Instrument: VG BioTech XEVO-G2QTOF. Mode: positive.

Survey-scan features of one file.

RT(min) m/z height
0.10 141.958 6.4e1
0.25 97.968 7.3e1
0.48 97.967 7.4e1
2.16 163.039 1.0e3
2.17 164.046 9.7e1
2.17 135.042 1.2e2
2.18 117.033 5.8e1
2.23 135.048 5.0e1
2.72 691.193 2.2e2
2.73 139.040 1.3e2
2.90 295.061 1.5e2
2.92 447.110 7.0e2
2.96 157.048 5.9e1
2.96 139.038 3.3e1
2.98 517.128 7.5e1
3.03 448.121 6.2e1
3.07 135.043 6.4e2
3.07 117.033 6.1e2
3.08 163.039 1.3e4
3.08 145.028 1.5e3
3.08 355.104 6.7e2
3.08 89.038 1.5e2
3.11 135.047 4.1e2
3.11 356.105 1.3e2
3.12 107.049 8.0e1
3.47 189.127 2.2e2
3.47 113.058 8.7e1
3.47 105.071 6.6e1
3.48 165.128 1.2e2
3.57 96.083 3.7e1
3.86 648.211 5.6e3
4.10 153.021 7.8e1
4.21 177.055 6.7e2
4.21 145.023 5.0e1
4.50 361.088 8.5e1
4.50 509.153 4.4e1
4.52 630.198 6.4e2
4.52 491.159 1.8e2
4.52 509.180 1.7e2
4.52 510.180 1.6e2
4.54 648.214 1.4e3
4.54 649.204 2.6e2
4.54 122.028 1.9e2
4.78 481.193 1.3e2
4.78 122.026 4.8e2
4.79 649.220 3.2e3
4.79 527.191 3.8e2
4.79 510.174 1.3e2
4.79 499.210 7.2e1
4.86 648.211 2.7e3
4.86 509.193 3.0e2
4.88 631.207 2.1e2
4.89 650.221 7.3e2
4.89 122.027 3.6e2
4.90 650.206 4.2e2
5.03 510.192 1.8e2
5.04 509.195 2.4e2
5.05 491.168 7.3e1
5.06 527.194 4.7e2
5.09 511.188 6.3e1
5.28 493.195 3.6e2
5.28 475.184 2.8e2
5.29 591.157 1.4e3
5.29 466.194 7.7e1
5.29 413.178 2.9e1
5.30 593.186 2.0e1
5.32 451.183 9.3e1
5.32 159.076 4.9e1
5.47 625.155 4.2e2
5.49 509.175 1.7e2
5.49 528.195 1.3e2
5.50 527.184 2.2e2
5.50 499.196 1.0e2
5.50 482.198 4.3e1
5.53 481.181 8.2e1
5.56 509.156 6.6e1
5.68 511.208 4.1e1
5.69 528.201 9.3e1
5.69 463.179 7.7e1
5.81 483.201 2.0e3
5.81 485.216 1.1e2
5.82 447.190 5.1e1
5.88 465.211 9.7e1
5.92 484.200 3.0e2
6.08 509.187 1.0e2
6.64 159.086 5.6e1
6.64 493.189 5.4e2
6.67 145.062 9.2e1
10.91 284.261 4.0e1
11.09 621.269 1.6e3
11.09 620.265 3.9e2
11.09 561.252 1.9e2
11.89 108.905 6.3e1
13.33 97.965 1.1e2
13.33 141.957 4.5e1
13.42 97.970 9.1e1
13.48 141.961 8.0e1
13.55 97.968 7.2e1
13.59 141.958 9.4e1
13.75 97.967 1.8e2
13.88 97.965 1.0e2
13.99 141.960 1.2e2
14.02 97.970 1.6e2
14.05 141.957 6.3e1
14.15 141.960 3.9e1
14.18 97.968 1.2e2
14.29 117.933 3.6e1
14.35 141.957 1.3e2
14.37 141.961 5.3e1
14.48 141.959 5.5e1
14.61 141.954 6.2e1
14.64 97.970 1.5e2
14.68 97.965 5.4e1
14.76 141.952 2.7e1
14.81 97.970 5.7e1
14.90 141.956 6.3e1
14.93 97.974 3.7e1
